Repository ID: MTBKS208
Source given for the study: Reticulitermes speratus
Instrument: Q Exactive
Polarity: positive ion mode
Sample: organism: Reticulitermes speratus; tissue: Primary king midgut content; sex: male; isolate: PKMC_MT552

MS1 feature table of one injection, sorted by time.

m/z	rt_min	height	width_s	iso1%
335.2218	26.67	2.1e4	68	-
446.2913	26.75	3.1e4	49	-
380.9487	26.75	2.9e4	57	-
401.7636	26.75	2.1e4	43	-
264.9608	26.75	2.0e4	57	-
552.1974	26.78	6.6e4	12	51
364.3575	26.78	2.6e4	8	-
336.9093	26.78	2.1e4	61	-
526.4621	26.80	3.1e4	39	-
478.4257	26.86	2.9e4	15	-
835.2402	26.88	2.3e4	131	-
274.0179	26.88	2.1e4	74	-
838.5077	26.94	2.9e4	10	-
317.9851	26.94	2.2e4	88	-
227.1277	26.94	2.1e4	120	-
285.2061	26.96	2.7e4	80	-
246.1701	26.99	2.5e4	31	-
512.3305	26.99	2.4e4	34	-
452.8727	26.99	2.1e4	74	-
934.6421	27.02	9.4e4	10	72
955.5709	27.02	4.3e4	8	73
416.3735	27.02	3.9e4	37	-
251.0004	27.04	2.8e4	42	-
677.4895	27.08	6.3e4	8	-
304.2660	27.08	4.4e4	21	-
880.5547	27.08	3.2e4	13	-
255.1591	27.08	2.3e4	25	-
603.4662	27.10	2.8e4	62	-
238.0151	27.10	2.1e4	35	-
777.2333	27.13	8.6e4	12	76
287.0738	27.13	4.5e4	103	-
277.9099	27.13	2.3e4	159	-
378.9780	27.15	2.6e4	41	-
602.4631	27.19	7.5e4	47	-
252.9972	27.19	2.2e4	23	-
547.5198	27.22	6.1e4	11	57
365.8669	27.22	2.0e4	85	-
433.3312	27.24	7.0e4	53	39
711.5521	27.24	3.8e4	26	-
296.9710	27.24	2.7e4	36	-
476.3066	27.24	2.1e4	69	-
249.2060	27.26	2.6e4	34	-
424.3785	27.29	5.0e4	11	-
304.2658	27.32	4.1e4	36	-
882.5715	27.34	7.6e4	11	49
323.9571	27.34	3.0e4	24	-
385.2198	27.34	2.5e4	155	-
255.1590	27.34	2.2e4	40	-
340.0634	27.34	2.2e4	51	-
427.3782	27.37	2.9e4	13	-
422.2901	27.37	2.3e4	84	-
303.2168	27.37	2.2e4	122	-
269.2473	27.40	2.2e4	81	-
231.9709	27.45	3.3e4	69	-
327.9191	27.45	2.0e4	44	-
336.9093	27.48	2.7e4	55	-
329.9184	27.48	2.4e4	36	-
658.5104	27.54	2.3e4	27	-
335.9707	27.57	2.2e4	96	-
304.1759	27.59	2.5e4	22	-
838.5080	27.62	3.2e4	7	-
335.2219	27.62	2.2e4	29	-
352.3573	27.65	9.0e4	10	25
241.1798	27.65	2.2e4	165	-
400.8122	27.65	2.2e4	17	-
297.2423	27.65	2.0e4	31	-
291.9905	27.68	2.1e4	136	-
547.5202	27.76	6.7e4	12	43
321.2060	27.76	2.9e4	76	-
700.5364	27.76	2.5e4	12	-
318.2274	27.76	2.4e4	29	-
267.0087	27.76	2.1e4	22	-
304.2659	27.79	4.5e4	24	-
686.5205	27.79	2.4e4	12	-
316.9390	27.79	2.1e4	14	-
565.3626	27.82	2.3e4	32	-
840.5240	27.84	8.9e4	12	48
462.4308	27.87	3.2e4	12	-
264.9607	27.87	2.4e4	101	-
348.9218	27.87	2.4e4	60	-
373.9009	27.87	2.4e4	130	-
345.9394	27.87	2.4e4	76	-
829.5850	27.91	5.7e4	11	-
513.8426	27.93	2.1e4	80	-
533.8427	27.96	2.4e4	40	-
327.9194	27.96	2.3e4	9	-
697.4411	27.96	2.2e4	9	-
380.0162	27.99	4.2e4	15	-
238.0636	27.99	3.4e4	35	-
474.1358	27.99	2.7e4	81	-
377.0185	27.99	2.6e4	34	-
740.4644	27.99	2.6e4	67	-
368.8651	28.03	2.2e4	16	-
482.4053	28.10	2.7e4	62	-
512.3304	28.16	2.1e4	16	-
270.9194	28.16	2.0e4	45	-
570.4577	28.19	2.7e4	67	-
332.9593	28.23	2.1e4	44	-
480.4049	28.26	7.1e4	10	39
262.1652	28.32	2.3e4	53	-
305.2154	28.32	2.3e4	15	-
304.2663	28.35	4.5e4	23	-
746.5055	28.35	3.8e4	18	43
694.4601	28.38	5.5e4	10	44
677.4331	28.41	7.0e4	10	44
416.3734	28.41	2.8e4	15	-
428.4467	28.41	2.0e4	8	-
338.0090	28.43	2.7e4	149	-
767.4338	28.43	2.5e4	7	-
323.9315	28.46	2.9e4	44	-
446.1204	28.46	2.3e4	65	-
373.9630	28.46	2.1e4	31	-
547.5199	28.48	2.7e4	8	-
421.3290	28.48	2.7e4	13	-
377.3205	28.48	2.4e4	9	-
241.2037	28.51	2.7e4	11	-
512.3312	28.51	2.1e4	18	-
862.5051	28.53	3.4e4	11	-
229.1434	28.57	2.3e4	31	-
835.2399	28.59	2.8e4	20	-
270.2792	28.59	2.5e4	84	-
653.4156	28.59	2.2e4	24	-
334.9597	28.59	2.2e4	103	-
448.3505	28.59	2.2e4	45	-
447.2301	28.59	2.1e4	9	-
255.9441	28.61	4.0e4	440	-
392.9939	28.61	2.3e4	113	-
441.2978	28.64	2.1e4	43	-
882.5710	28.73	9.7e4	12	56
304.2661	28.73	5.3e4	18	-
382.8392	28.73	2.6e4	16	-
239.1641	28.73	2.2e4	169	-
342.2637	28.76	2.4e4	15	-
348.9216	28.76	2.3e4	25	-
274.0178	28.76	2.1e4	12	-
304.2300	28.78	4.8e4	180	-
304.2336	28.78	3.4e4	38	-
434.8534	28.81	2.5e4	32	-
622.4376	28.81	2.2e4	9	-
476.3067	28.85	2.3e4	60	-
684.5414	28.88	4.9e4	42	-
640.3852	28.88	2.8e4	7	-
247.1046	28.90	2.1e4	35	-
330.9662	28.93	7.2e4	33	-
314.9435	28.93	3.0e4	25	-
245.1748	28.96	5.4e4	15	-
621.5349	28.96	4.6e4	11	-
609.3894	28.96	3.8e4	18	-
364.9866	28.96	3.6e4	24	-
614.4838	28.96	3.2e4	29	-
318.1531	28.96	2.4e4	47	-
281.2475	28.96	2.1e4	41	-
875.7314	28.99	9.5e4	7	-
357.2999	28.99	7.3e4	18	-
401.2620	28.99	6.7e4	11	-
311.9303	28.99	6.7e4	149	-
359.9936	28.99	5.9e4	140	-
333.9743	28.99	4.7e4	29	-
379.2487	28.99	4.6e4	16	-
244.1907	28.99	4.5e4	25	-
687.2010	28.99	3.6e4	24	-
441.8886	28.99	3.0e4	57	-
304.3002	28.99	2.4e4	13	-
262.0689	28.99	2.3e4	30	-
237.1120	28.99	2.3e4	136	-
241.1225	28.99	2.2e4	15	-
226.1590	28.99	2.1e4	84	-
317.9852	28.99	2.1e4	59	-
458.4201	29.02	9.5e4	13	-
259.0788	29.02	5.3e4	215	-
459.4238	29.02	4.8e4	13	-
349.9972	29.02	4.6e4	29	-
343.1732	29.02	4.5e4	67	-
274.9388	29.02	4.0e4	59	-
341.9048	29.02	3.9e4	31	-
477.2236	29.02	3.6e4	38	-
298.8780	29.02	2.8e4	52	-
372.8832	29.02	2.6e4	44	-
251.0468	29.02	2.6e4	59	-
283.2252	29.02	2.5e4	14	-
227.2005	29.06	2.6e4	58	-
326.9968	29.06	2.5e4	34	-
369.1253	29.06	2.2e4	15	-
746.5046	29.08	6.7e4	15	-
294.8668	29.08	3.7e4	18	-
835.2401	29.08	3.4e4	56	-
380.0165	29.08	3.4e4	24	-
453.2063	29.08	3.4e4	48	-
290.9126	29.08	3.1e4	164	-
269.2475	29.08	2.6e4	13	-
244.1543	29.08	2.2e4	34	-
393.0656	29.11	6.9e4	29	-
916.5691	29.11	4.5e4	40	-
767.4349	29.11	4.5e4	9	-
254.8811	29.11	3.1e4	22	-
357.2358	29.11	3.0e4	131	-
466.1415	29.11	2.5e4	15	-
305.2153	29.11	2.1e4	39	-
621.4341	29.14	7.0e4	11	-
304.2653	29.14	4.8e4	16	-
302.9715	29.14	2.9e4	13	-
429.0879	29.14	2.3e4	16	-
235.9101	29.14	2.3e4	21	-
223.0636	29.14	2.1e4	18	-
373.9013	29.18	2.8e4	13	-
338.0089	29.18	2.8e4	16	-
425.3627	29.18	2.7e4	92	-
485.3030	29.24	4.8e4	11	-
650.4780	29.24	3.9e4	33	53
395.2771	29.24	2.3e4	17	-
348.9216	29.24	2.1e4	27	-
316.9863	29.27	2.2e4	23	-
404.3286	29.29	2.5e4	8	-
383.3994	29.32	5.2e4	11	-
474.1355	29.32	2.8e4	25	-
288.9930	29.32	2.3e4	20	-
249.1847	29.32	2.2e4	28	-
379.0978	29.32	2.2e4	20	-
416.3886	29.35	6.1e4	10	-
292.0284	29.35	2.1e4	10	-
492.4412	29.40	2.9e4	9	-
296.9707	29.43	2.3e4	19	-
283.2254	29.43	2.2e4	85	-
676.2990	29.43	2.1e4	23	-
251.0370	29.47	4.2e4	125	-
350.0602	29.47	3.2e4	86	-
422.1035	29.47	2.3e4	16	-
241.2036	29.47	2.2e4	32	-
283.2629	29.47	2.2e4	25	-
452.8727	29.47	2.1e4	31	-
304.2662	29.50	5.1e4	31	-
243.0427	29.50	2.8e4	41	-
285.1538	29.50	2.2e4	65	-
386.2537	29.50	2.2e4	34	-
327.9189	29.50	2.0e4	23	-
953.3254	29.53	8.1e4	11	56
480.4047	29.53	7.2e4	10	-
876.5609	29.53	6.1e4	13	71
617.4819	29.53	4.4e4	8	-
482.4053	29.53	3.8e4	83	-
313.1433	29.53	3.6e4	35	-
350.9823	29.53	3.2e4	23	-
345.9393	29.53	3.2e4	20	-
431.2389	29.53	2.7e4	19	-
740.4639	29.53	2.6e4	59	-
381.8412	29.53	2.6e4	50	-
295.1490	29.53	2.4e4	31	-
326.9974	29.53	2.3e4	28	-
273.0620	29.53	2.1e4	139	-
271.2266	29.53	2.0e4	49	-
900.4163	29.56	6.3e4	13	79
806.5550	29.56	5.9e4	24	55
340.0634	29.56	3.2e4	18	-
476.3068	29.56	3.0e4	43	-
303.2168	29.56	2.2e4	131	-
332.9594	29.56	2.2e4	52	-
264.9607	29.56	2.0e4	60	-
387.9521	29.60	2.1e4	69	-
477.2234	29.62	2.9e4	19	-
226.1802	29.62	2.2e4	102	-
626.2154	29.65	5.8e4	13	-
570.4578	29.65	2.6e4	59	-
494.5658	29.68	2.4e4	10	-
269.1746	29.68	2.4e4	74	-
434.8533	29.71	2.5e4	56	-
658.5271	29.74	5.5e4	8	-
469.3523	29.76	5.3e4	11	-
637.4083	29.84	2.7e4	9	-
621.4337	29.84	2.6e4	9	-
330.9158	29.84	2.6e4	13	-
437.3182	29.87	4.0e4	11	-
512.3310	29.87	2.2e4	15	-
304.3060	29.89	2.5e4	56	-
644.4733	29.89	2.4e4	18	-
478.2381	29.89	2.0e4	51	-
338.8424	29.89	2.0e4	19	-
704.5227	29.92	4.2e4	22	-
425.9145	29.92	2.5e4	29	-
366.3731	29.92	2.5e4	14	-
614.4842	29.92	2.3e4	78	-
422.2902	29.92	2.2e4	74	-
617.5023	29.95	7.1e4	15	34
317.9853	29.95	2.1e4	36	-
746.5054	29.98	2.5e4	9	-
292.0283	29.98	2.4e4	21	-
394.3528	30.01	2.1e4	42	-
379.0976	30.03	2.4e4	102	-
790.5237	30.07	6.9e4	15	52
227.0162	30.07	2.1e4	76	-
252.1233	30.09	2.2e4	87	-
304.3081	30.11	2.2e4	21	-
335.2217	30.14	2.3e4	51	-
378.9778	30.22	3.3e4	15	-
343.1644	30.22	2.8e4	41	-
323.9571	30.22	2.6e4	37	-
276.1212	30.22	2.6e4	39	-
834.5774	30.25	2.6e4	30	-
348.9219	30.25	2.6e4	99	-
764.5084	30.25	2.1e4	28	-
516.4261	30.28	5.5e4	14	-
355.2844	30.28	2.0e4	60	-
692.5223	30.31	2.8e4	20	-
338.9073	30.31	2.5e4	135	-
388.8572	30.31	2.4e4	49	-
318.1533	30.31	2.2e4	54	-
512.3307	30.33	2.1e4	25	-
569.3641	30.36	4.2e4	7	-
677.5594	30.36	4.1e4	13	-
553.3898	30.36	3.2e4	9	-
310.9774	30.36	2.2e4	220	-
672.5416	30.38	6.7e4	8	-
457.2717	30.42	2.8e4	73	-
251.1641	30.42	2.3e4	24	-
319.0548	30.42	2.2e4	123	-
361.9126	30.45	3.2e4	19	-
382.8396	30.45	2.2e4	134	-
469.3523	30.48	6.4e4	13	38
304.2663	30.48	5.0e4	40	-
853.5631	30.48	2.8e4	7	-
762.2196	30.48	2.4e4	75	-
383.3309	30.51	2.6e4	18	-
466.3376	30.51	2.4e4	16	-
564.2520	30.54	3.0e4	9	-
304.2336	30.54	2.8e4	19	-
300.0239	30.54	2.3e4	125	-
345.1310	30.54	2.2e4	41	-
764.5082	30.60	2.3e4	7	-
790.5235	30.68	6.5e4	24	50
385.3467	30.68	4.5e4	13	-
876.5608	30.68	3.0e4	11	-
363.3622	30.68	2.6e4	26	-
304.1942	30.68	2.5e4	22	-
384.8387	30.68	2.4e4	39	-
304.2300	30.74	4.8e4	348	-
718.5386	30.76	5.0e4	38	52
304.2645	30.76	4.2e4	28	-
381.8413	30.76	2.2e4	25	-
344.0344	30.79	2.5e4	128	-
264.9607	30.79	2.3e4	60	-
610.5771	30.79	2.1e4	16	-
564.4294	30.79	2.1e4	7	-
689.5598	30.82	3.6e4	23	-
388.8571	30.82	2.5e4	23	-
304.2716	30.82	2.3e4	13	-
571.2798	30.85	2.4e4	62	-
339.3447	30.85	2.3e4	13	-
334.9122	30.85	2.2e4	34	-
640.5880	30.88	8.9e4	12	44
857.5162	30.88	4.0e4	9	-
229.1434	30.88	2.2e4	146	-
492.4412	30.91	5.4e4	12	-
401.2621	30.91	4.9e4	25	-
512.3307	30.91	2.5e4	14	-
340.0634	30.91	2.1e4	41	-
337.1964	30.94	2.3e4	47	-
619.5172	30.97	3.3e4	14	42
343.1645	30.97	3.3e4	25	-
614.4840	30.97	2.5e4	39	-
365.8669	30.97	2.1e4	111	-
686.5568	30.99	4.8e4	9	-
924.5069	30.99	2.8e4	10	-
663.4813	31.02	7.3e4	10	40
677.5235	31.02	5.4e4	13	45
401.7635	31.02	2.3e4	38	-
740.4646	31.02	2.1e4	51	-
672.5414	31.04	9.9e4	12	49
497.3835	31.04	6.7e4	10	41
907.5307	31.04	5.2e4	14	43
627.4837	31.04	3.1e4	10	-
241.2036	31.04	2.8e4	25	-
422.2901	31.04	2.6e4	41	-
780.5542	31.04	2.4e4	22	-
651.4241	31.08	7.3e4	10	-
923.5026	31.08	4.5e4	11	-
251.1641	31.08	2.4e4	29	-
513.8424	31.08	2.3e4	65	-
533.8423	31.11	2.1e4	20	-
702.5355	31.11	2.1e4	29	-
311.9457	31.11	2.0e4	43	-
304.2664	31.15	5.1e4	65	-
746.5594	31.15	4.4e4	18	-
688.4920	31.15	3.9e4	11	-
594.5250	31.15	2.7e4	47	-
861.5504	31.17	5.6e4	11	50
441.2978	31.17	2.5e4	36	-
350.3265	31.17	2.2e4	57	-
601.5197	31.21	4.3e4	9	-
922.4920	31.21	3.3e4	9	-
905.5133	31.21	3.1e4	12	-
921.4864	31.21	2.8e4	11	-
283.2254	31.24	2.7e4	158	-
319.8717	31.24	2.1e4	92	-
373.9009	31.27	2.7e4	100	-
766.5238	31.30	6.5e4	22	-
691.5751	31.30	2.9e4	13	-
676.4916	31.30	2.8e4	9	-
377.0186	31.34	4.1e4	11	-
835.2400	31.34	3.0e4	59	-
409.3831	31.36	2.6e4	20	-
677.5230	31.39	8.5e4	10	41
